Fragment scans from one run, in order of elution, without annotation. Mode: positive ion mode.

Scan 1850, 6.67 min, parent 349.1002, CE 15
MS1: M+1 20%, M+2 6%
261.0548(0.58) 261.0475(0.24) 219.0105(0.39) 219.0042(0.67) 218.0287(0.21) 192.9916(0.27) 190.9786(1.00) 188.9980(0.35) 180.9965(0.21) 164.9624(0.48) 162.9832(0.62) 156.9584(0.59) 141.9667(0.21) 138.9486(0.78) 132.9786(0.32) 122.9534(0.88) 104.9464(0.40) 81.0695(0.46)

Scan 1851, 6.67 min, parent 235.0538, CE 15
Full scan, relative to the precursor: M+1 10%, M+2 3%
235.0549(0.24) 217.0446(0.11) 202.0860(0.16) 178.9789(0.15) 157.9598(0.16) 140.9621(0.09) 140.9436(0.10) 138.9478(1.00) 122.9553(0.19) 83.0586(0.41)

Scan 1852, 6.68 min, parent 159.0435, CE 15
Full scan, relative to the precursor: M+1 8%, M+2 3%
145.0247(0.20) 143.0701(0.61) 131.0171(0.30) 131.0097(0.22) 130.0360(0.24) 129.0385(0.27) 117.0037(0.11) 116.9981(0.80) 113.0028(1.00) 111.0256(0.27) 102.0094(0.24) 101.0056(0.68) 89.0364(0.34) 89.0049(0.21) 87.0283(0.33) 78.9848(0.47) 62.9867(0.25)

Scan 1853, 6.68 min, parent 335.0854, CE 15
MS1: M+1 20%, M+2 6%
262.0527(0.14) 261.0521(0.34) 219.0067(0.38) 200.9972(0.21) 194.9704(0.16) 190.9780(0.30) 188.9992(0.12) 176.9989(0.23) 172.9694(0.12) 164.9630(0.37) 162.9836(0.30) 159.0432(0.21) 156.9587(0.32) 140.9657(0.19) 138.9482(1.00) 122.9544(0.30) 79.0550(0.19) 78.9848(0.17)

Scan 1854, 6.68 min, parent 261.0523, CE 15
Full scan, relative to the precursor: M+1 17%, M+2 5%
227.0816(0.84) 220.0043(0.34) 219.0109(0.43) 209.0627(0.36) 190.9819(0.66) 178.0766(0.38) 176.9800(0.49) 166.9591(0.30) 162.9796(0.65) 146.9493(0.40) 138.9512(0.27) 138.9465(1.00) 123.0249(0.26) 122.9524(0.73) 121.0321(0.29) 118.9968(0.58) 102.9832(0.70) 62.8966(0.40)

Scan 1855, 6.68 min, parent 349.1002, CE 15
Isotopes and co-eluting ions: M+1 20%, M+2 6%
262.0565(0.24) 261.0558(0.24) 261.0490(0.19) 220.0092(0.19) 219.0081(1.00) 208.9890(0.32) 200.9970(0.58) 190.9764(0.75) 188.9966(0.30) 182.9883(0.33) 164.9613(0.41) 162.9819(0.18) 156.9587(0.47) 140.9638(0.34) 139.9474(0.20) 138.9489(0.36) 122.9542(0.77) 114.1078(0.19)

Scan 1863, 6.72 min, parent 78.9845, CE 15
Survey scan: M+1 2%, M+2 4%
71.7430(0.89) 69.7076(0.61) 69.5049(0.74) 68.0830(0.61) 67.4781(1.00) 65.4399(0.61) 65.0801(0.87) 64.2488(0.68) 61.8045(0.58) 61.5674(0.45) 60.9516(0.84) 60.7675(0.53) 59.9440(0.52) 58.0855(0.63) 58.0422(0.46) 56.8169(0.66) 53.0065(0.60) 51.6360(0.60)

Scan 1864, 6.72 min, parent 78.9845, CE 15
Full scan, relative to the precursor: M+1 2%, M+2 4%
65.7731(0.95) 57.7389(1.00) 55.4442(1.00)

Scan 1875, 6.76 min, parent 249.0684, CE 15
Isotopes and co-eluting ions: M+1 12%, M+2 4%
249.0692(1.00) 243.8370(0.25) 240.1716(0.21) 210.9280(0.36) 205.0025(0.21) 201.0553(0.35) 174.2015(0.32) 173.0083(0.23) 169.0664(0.32) 166.0463(0.25) 159.8614(0.34) 151.9762(0.30) 138.1424(0.23) 115.1556(0.22) 109.9462(0.21) 76.8895(0.22) 67.9154(0.34) 60.0070(0.36)

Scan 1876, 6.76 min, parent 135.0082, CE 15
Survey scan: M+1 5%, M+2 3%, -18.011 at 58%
135.0073(0.48) 125.8890(1.00) 104.9983(0.29) 94.0015(0.73) 93.0008(0.58) 63.9653(0.52)

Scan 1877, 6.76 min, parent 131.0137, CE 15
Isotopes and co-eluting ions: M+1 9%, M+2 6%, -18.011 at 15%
114.0022(0.55) 103.0508(0.48) 67.8794(0.55) 62.9903(1.00)

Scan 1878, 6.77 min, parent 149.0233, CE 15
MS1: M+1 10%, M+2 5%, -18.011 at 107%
132.9649(1.00) 118.0644(0.41) 91.0216(0.34) 77.0004(0.43)

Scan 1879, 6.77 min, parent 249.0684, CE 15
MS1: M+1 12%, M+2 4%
249.0695(1.00) 233.0512(0.11) 231.0622(0.16) 220.1115(0.10) 195.8680(0.15) 151.0755(0.21) 139.9476(0.10) 125.9967(0.09) 122.9524(0.19) 78.9847(0.15) 69.0714(0.23)

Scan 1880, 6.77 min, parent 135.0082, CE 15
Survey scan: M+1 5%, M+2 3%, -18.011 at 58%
103.9815(0.74) 85.9668(0.62) 84.0054(1.00)

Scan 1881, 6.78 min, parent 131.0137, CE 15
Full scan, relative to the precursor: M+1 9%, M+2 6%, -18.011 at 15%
113.1057(1.00) 82.5007(0.59) 78.9847(0.62) 77.0046(0.86)

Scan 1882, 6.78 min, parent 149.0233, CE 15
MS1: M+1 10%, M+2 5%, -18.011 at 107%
147.0060(0.75) 133.9969(0.75) 121.0329(1.00) 77.0064(0.75) 53.9122(1.00)

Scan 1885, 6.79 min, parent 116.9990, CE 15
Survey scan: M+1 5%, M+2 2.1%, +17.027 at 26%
116.9969(0.59) 111.4477(0.82) 108.2499(0.53) 95.1854(1.00) 76.0772(0.70)

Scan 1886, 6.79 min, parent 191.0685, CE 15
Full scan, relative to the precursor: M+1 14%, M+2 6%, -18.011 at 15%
187.0858(0.34) 159.0445(0.28) 156.0271(0.34) 137.0234(0.30) 132.0178(0.30) 120.0759(0.55) 119.0131(0.50) 116.9999(0.24) 115.0201(0.48) 112.9018(0.57) 110.0706(0.58) 103.0209(0.61) 101.0025(0.30) 92.9989(0.69) 85.0121(0.49) 77.0060(1.00) 76.0295(0.69) 71.0505(0.28)

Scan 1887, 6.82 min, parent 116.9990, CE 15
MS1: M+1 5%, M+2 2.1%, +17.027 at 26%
63.0997(1.00)

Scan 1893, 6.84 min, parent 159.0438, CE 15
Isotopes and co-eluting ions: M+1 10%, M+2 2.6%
159.0418(0.28) 141.0332(0.41) 133.0616(0.34) 131.0323(0.54) 129.0347(0.49) 120.0183(0.50) 116.9983(0.65) 115.0208(0.96) 114.0054(0.30) 113.0034(0.34) 103.0199(1.00) 97.0088(0.52) 90.9875(0.34) 88.0290(0.28) 87.0236(0.34) 85.0099(0.51) 78.9860(0.33) 75.9391(0.37)

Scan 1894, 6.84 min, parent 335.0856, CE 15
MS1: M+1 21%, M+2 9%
261.0529(0.34) 220.9843(0.14) 219.0101(0.28) 219.0052(0.27) 202.9778(0.11) 194.9729(0.13) 190.9836(0.13) 172.9704(0.12) 164.9629(0.26) 162.9875(0.14) 162.9832(0.19) 159.0413(0.12) 156.9565(0.20) 139.9481(0.14) 138.9480(1.00) 122.9541(0.28) 104.9458(0.11) 78.9838(0.11)

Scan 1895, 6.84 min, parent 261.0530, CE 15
245.1199(0.26) 227.0795(0.58) 200.0786(0.41) 189.0003(0.29) 182.9888(0.28) 166.9772(0.51) 166.9624(0.52) 165.9620(1.00) 164.9664(0.68) 148.9886(0.25) 140.9690(0.24) 140.9635(0.24) 138.9490(0.52) 135.9123(0.25) 122.9572(0.23) 122.9511(0.22) 106.9599(0.23) 103.9821(0.28)

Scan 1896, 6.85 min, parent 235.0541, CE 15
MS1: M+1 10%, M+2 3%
235.0536(1.00) 219.0375(0.33) 198.1566(0.21) 177.0966(0.32) 174.9871(0.19) 173.0055(0.27) 167.9435(0.40) 157.9566(0.19) 156.9732(0.19) 156.9574(0.78) 152.1126(0.17) 141.0520(0.19) 139.9494(0.23) 138.9503(0.48) 137.0916(0.17) 124.9673(0.25) 105.9468(0.39) 81.0709(0.27)

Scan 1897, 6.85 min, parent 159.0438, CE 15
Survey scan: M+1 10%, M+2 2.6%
159.0447(0.40) 148.0164(0.35) 131.0137(0.78) 116.9988(0.96) 115.0173(0.21) 113.0058(0.32) 103.0180(0.13) 101.0034(1.00) 89.0054(0.19) 88.0291(0.13) 87.0252(0.78) 86.9881(0.20) 78.9848(0.39) 62.9903(0.33)

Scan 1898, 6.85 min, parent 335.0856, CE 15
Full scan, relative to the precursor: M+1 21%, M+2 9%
261.0556(0.14) 261.0505(0.44) 245.0213(0.10) 236.7967(0.12) 220.0049(0.13) 219.0075(0.76) 200.9995(0.38) 190.9791(0.18) 164.9629(0.34) 162.9838(0.38) 159.0418(0.22) 156.9588(0.44) 148.9704(0.11) 140.9634(0.18) 140.9465(0.14) 138.9487(1.00) 122.9540(0.38) 79.0541(0.13)

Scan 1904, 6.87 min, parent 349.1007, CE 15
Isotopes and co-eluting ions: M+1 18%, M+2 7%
340.1781(0.21) 261.0534(0.58) 241.8313(0.16) 219.0071(0.82) 200.9943(0.18) 190.9758(0.22) 169.8788(0.19) 162.9852(0.42) 156.9570(0.22) 148.9686(0.28) 140.9666(0.30) 138.9473(1.00) 122.9544(0.42) 94.0320(0.19) 81.9426(0.17) 80.0441(0.16) 79.0527(0.27) 50.9261(0.17)

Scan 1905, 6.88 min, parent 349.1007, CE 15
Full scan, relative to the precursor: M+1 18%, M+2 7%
261.0531(0.64) 219.0100(0.46) 219.0056(0.44) 202.0023(0.26) 200.9954(0.27) 191.9834(0.38) 182.9885(0.22) 176.9999(0.40) 176.9630(0.42) 162.9843(0.94) 162.9802(0.29) 156.9595(0.70) 144.9750(0.24) 138.9513(0.26) 138.9472(0.56) 136.9727(0.23) 122.9543(1.00) 78.9862(0.33)

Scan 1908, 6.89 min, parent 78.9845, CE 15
76.0030(0.32) 72.7429(0.41) 71.3121(1.00) 70.8186(0.44) 69.7852(0.50) 69.2088(0.49) 68.8898(0.50) 68.4924(0.35) 68.1758(0.36) 64.2868(0.33) 63.5203(0.47) 62.9736(0.47) 62.6687(0.34) 61.6546(0.32) 58.7413(0.47) 55.2884(0.31) 55.0089(0.35) 52.5891(0.35)

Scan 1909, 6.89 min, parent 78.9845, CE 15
58.9572(0.54) 50.0350(1.00)

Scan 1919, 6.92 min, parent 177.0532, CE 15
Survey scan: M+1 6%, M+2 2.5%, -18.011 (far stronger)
171.1555(0.58) 159.0442(0.84) 141.0321(0.54) 135.0101(0.83) 134.9362(1.00) 131.0155(0.47) 128.1191(0.37) 122.9095(0.83) 117.9330(0.62) 105.0002(0.79) 103.8918(0.42) 101.0048(0.82) 95.8648(0.56) 89.0121(0.37) 88.0279(0.58) 87.0266(0.63) 78.9855(0.55) 69.8947(0.65)

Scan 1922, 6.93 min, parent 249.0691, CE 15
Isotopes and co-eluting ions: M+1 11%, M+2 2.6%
249.0704(0.78) 245.2123(0.29) 243.9080(0.24) 229.1393(0.21) 215.9749(0.27) 213.9809(0.21) 203.0007(0.53) 178.8468(0.29) 125.0702(0.21) 113.8672(0.24) 104.9443(0.20) 91.8946(0.22) 69.9112(0.25) 62.9664(1.00) 62.0445(0.24) 62.0072(0.29) 61.9917(0.22) 52.9652(0.26)

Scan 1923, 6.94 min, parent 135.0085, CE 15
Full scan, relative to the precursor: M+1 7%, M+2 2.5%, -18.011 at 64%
121.9812(0.36) 106.0199(0.45) 103.8812(0.38) 84.0166(0.94) 78.9841(1.00)

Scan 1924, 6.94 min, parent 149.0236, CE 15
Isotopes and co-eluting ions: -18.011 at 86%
141.9045(0.27) 133.9995(0.46) 132.0998(0.57) 131.0160(0.25) 113.0011(0.48) 106.0638(0.34) 78.9837(1.00)

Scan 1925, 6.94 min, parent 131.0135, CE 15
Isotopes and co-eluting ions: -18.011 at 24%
118.5803(0.38) 88.9838(0.38) 78.9860(1.00) 69.6993(0.48) 63.0285(0.41)

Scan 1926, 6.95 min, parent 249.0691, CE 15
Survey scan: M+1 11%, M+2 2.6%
249.0708(0.45) 221.0795(0.31) 208.1490(0.47) 202.8730(0.17) 194.0539(0.18) 180.9953(0.23) 165.1245(0.22) 161.0950(0.45) 160.9992(0.25) 139.0828(0.32) 134.1509(0.26) 127.0828(0.47) 123.0892(0.17) 122.9519(1.00) 120.9397(0.64) 111.9813(0.49) 111.0879(0.26) 99.0908(0.41)

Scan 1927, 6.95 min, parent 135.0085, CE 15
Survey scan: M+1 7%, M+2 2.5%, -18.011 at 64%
129.0211(1.00) 78.9844(0.77)

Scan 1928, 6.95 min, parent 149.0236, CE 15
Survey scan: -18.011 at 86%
133.9996(0.97) 132.9951(0.61) 131.0146(0.87) 95.0172(0.76) 77.0046(1.00) 70.0640(0.61)

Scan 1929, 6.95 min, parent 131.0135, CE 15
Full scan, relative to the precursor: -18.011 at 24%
131.0135(0.40) 117.0874(0.64) 115.0185(0.49) 63.9889(1.00) 54.9018(0.33)

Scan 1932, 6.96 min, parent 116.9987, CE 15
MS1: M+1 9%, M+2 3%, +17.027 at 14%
83.4797(0.96) 55.3226(1.00)

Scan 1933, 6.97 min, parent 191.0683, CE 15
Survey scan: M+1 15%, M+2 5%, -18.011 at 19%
159.0413(0.49) 152.1126(0.32) 145.0287(0.49) 133.0313(0.59) 132.0115(0.46) 131.0149(0.59) 119.0140(0.73) 117.0344(0.42) 116.9970(0.33) 113.0014(1.00) 108.9938(0.45) 103.0213(0.32) 103.0166(0.65) 101.0045(0.33) 97.0093(0.37) 79.9844(0.72) 78.9834(0.77) 62.9903(0.78)

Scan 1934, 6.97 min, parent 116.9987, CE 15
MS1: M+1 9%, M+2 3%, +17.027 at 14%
80.2149(1.00)

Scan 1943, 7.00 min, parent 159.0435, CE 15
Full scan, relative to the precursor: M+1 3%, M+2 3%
159.0436(0.63) 144.9037(0.30) 131.0129(0.58) 130.0410(0.33) 127.9798(0.48) 116.9990(0.85) 114.8719(0.24) 113.0050(0.47) 102.0003(0.23) 101.0036(0.28) 97.0099(0.24) 95.9713(1.00) 87.0615(0.38) 86.9907(0.30) 77.9342(0.27) 73.0627(0.23) 68.0001(0.28) 65.0520(0.30)

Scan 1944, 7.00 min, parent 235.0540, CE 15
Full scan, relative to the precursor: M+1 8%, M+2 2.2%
235.0508(0.91) 222.9249(0.68) 182.0329(0.27) 173.0914(0.29) 168.9464(0.21) 164.9586(0.52) 152.1147(0.25) 140.9442(0.92) 138.9488(1.00) 135.0759(0.29) 129.0361(0.35) 128.0029(0.26) 122.9574(0.74) 122.0807(0.35) 120.9398(0.42) 107.0877(0.31) 85.0747(0.25) 65.0326(0.40)

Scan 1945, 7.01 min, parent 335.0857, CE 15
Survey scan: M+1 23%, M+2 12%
321.1366(0.15) 261.0527(0.76) 220.0058(0.21) 219.0081(0.74) 201.9989(0.28) 176.9623(0.19) 172.9663(0.15) 164.9633(0.20) 162.9869(0.36) 159.0423(0.47) 156.9585(0.27) 146.9545(0.13) 140.9482(0.21) 138.9493(1.00) 122.9533(0.32) 120.9389(0.18) 79.0537(0.21) 78.9849(0.25)

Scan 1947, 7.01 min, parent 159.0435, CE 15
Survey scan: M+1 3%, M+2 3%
159.0429(0.60) 131.0111(0.78) 119.0112(0.70) 116.9993(0.36) 111.1148(0.42) 103.0202(1.00) 101.0056(0.86) 78.9848(0.34)

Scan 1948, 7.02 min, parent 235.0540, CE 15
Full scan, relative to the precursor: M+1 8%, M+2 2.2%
235.0547(1.00) 235.0501(0.42) 220.0085(0.15) 202.0862(0.16) 200.1403(0.13) 198.0602(0.10) 187.0091(0.20) 177.0706(0.11) 166.9433(0.41) 162.0046(0.15) 139.9506(0.55) 138.9538(0.40) 122.9554(0.35) 113.0033(0.14) 62.9921(0.14)

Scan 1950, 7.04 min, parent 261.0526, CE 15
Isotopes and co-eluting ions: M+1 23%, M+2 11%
231.0057(0.18) 227.1104(0.12) 227.0777(0.29) 218.1822(0.12) 200.9982(0.12) 190.9756(0.12) 185.9579(0.17) 174.0473(0.20) 163.9824(0.12) 162.9853(0.38) 154.9809(0.39) 144.9339(0.12) 139.9493(0.14) 135.0088(0.50) 123.0337(0.12) 122.9539(1.00) 104.9442(0.23) 78.9856(0.26)

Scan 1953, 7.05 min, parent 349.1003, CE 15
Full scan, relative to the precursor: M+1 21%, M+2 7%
300.0072(0.40) 263.0426(0.27) 261.0477(0.35) 241.2006(0.31) 219.0071(0.56) 191.9777(0.28) 190.9781(1.00) 164.9648(0.27) 162.9822(0.83) 159.0421(0.26) 157.0283(0.30) 156.9604(0.33) 148.9688(0.45) 148.9602(0.28) 138.9505(1.00) 122.9552(0.66) 81.0690(0.31) 56.9938(0.38)

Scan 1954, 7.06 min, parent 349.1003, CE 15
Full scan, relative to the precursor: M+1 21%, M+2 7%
287.2185(0.15) 261.0485(0.74) 220.0059(0.29) 219.0059(1.00) 217.9896(0.16) 210.9230(0.24) 201.0000(0.44) 188.9986(0.20) 164.9621(0.16) 162.9876(0.17) 162.9829(0.16) 160.9687(0.16) 156.9581(0.25) 146.9522(0.30) 140.9650(0.17) 138.9471(0.93) 138.1129(0.15) 122.9547(0.31)

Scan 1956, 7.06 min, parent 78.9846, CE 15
77.3553(0.50) 73.0083(0.86) 71.9987(0.69) 61.8352(0.54) 59.8821(0.76) 58.3060(0.71) 57.4230(0.45) 56.9974(1.00) 56.6060(0.56) 53.9768(0.36) 52.9127(0.68) 50.6887(0.61)

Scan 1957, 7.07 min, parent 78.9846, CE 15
55.5960(1.00)

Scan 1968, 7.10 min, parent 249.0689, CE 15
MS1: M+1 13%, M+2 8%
249.0690(0.55) 237.8820(0.48) 202.8869(0.21) 200.9629(0.41) 189.9429(1.00) 169.9184(0.29) 166.8575(0.24) 162.0558(0.29) 152.9646(0.24) 138.1032(0.39) 138.0979(0.61) 137.9640(0.29) 121.8668(0.34) 103.9609(0.40) 78.8878(0.32) 72.0369(0.27) 70.0373(0.24) 67.8816(0.36)

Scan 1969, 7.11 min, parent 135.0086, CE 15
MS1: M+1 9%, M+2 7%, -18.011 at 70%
104.9988(0.31) 72.6369(0.76) 68.2935(1.00) 62.9401(0.27) 60.8527(0.47)

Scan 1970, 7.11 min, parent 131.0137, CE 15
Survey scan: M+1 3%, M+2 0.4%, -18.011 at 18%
131.0152(0.73) 100.0239(1.00)

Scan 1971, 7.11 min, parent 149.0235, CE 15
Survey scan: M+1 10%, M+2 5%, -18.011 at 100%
133.9980(0.56) 119.0301(0.94) 107.0142(0.69) 104.9982(0.81) 91.0209(0.56) 78.9868(1.00)

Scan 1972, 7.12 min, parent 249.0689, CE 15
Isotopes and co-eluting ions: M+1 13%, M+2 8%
249.0693(1.00) 246.2365(0.69) 216.0567(0.36) 191.0153(1.00) 182.9729(0.49) 173.9709(0.49) 156.9589(0.54) 148.9699(0.59) 148.0739(0.38) 122.9530(0.51) 97.0733(0.43) 84.0675(0.67)

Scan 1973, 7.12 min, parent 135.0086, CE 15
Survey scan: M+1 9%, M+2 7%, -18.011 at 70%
119.9876(0.80) 78.9862(1.00)

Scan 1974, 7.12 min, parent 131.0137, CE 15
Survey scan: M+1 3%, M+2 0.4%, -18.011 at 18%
113.0045(0.52) 62.9902(1.00)

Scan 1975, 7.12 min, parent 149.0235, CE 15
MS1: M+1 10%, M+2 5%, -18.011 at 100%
132.9910(0.63) 132.1002(0.57) 119.0126(1.00) 79.0033(0.46)

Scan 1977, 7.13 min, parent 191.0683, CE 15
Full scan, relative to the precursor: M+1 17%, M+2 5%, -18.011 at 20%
187.1878(0.51) 159.0448(0.52) 154.1870(0.54) 150.0442(0.35) 148.8856(1.00) 138.0744(0.45) 132.1730(0.29) 128.8862(0.31) 119.0108(0.36) 116.9952(0.49) 115.8909(0.37) 111.0267(0.41) 103.0190(0.66) 90.0041(0.62) 89.0074(0.34) 85.9209(0.51) 84.9648(0.75) 81.0454(0.29)

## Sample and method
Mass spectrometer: Waters SYNAPT G2-S
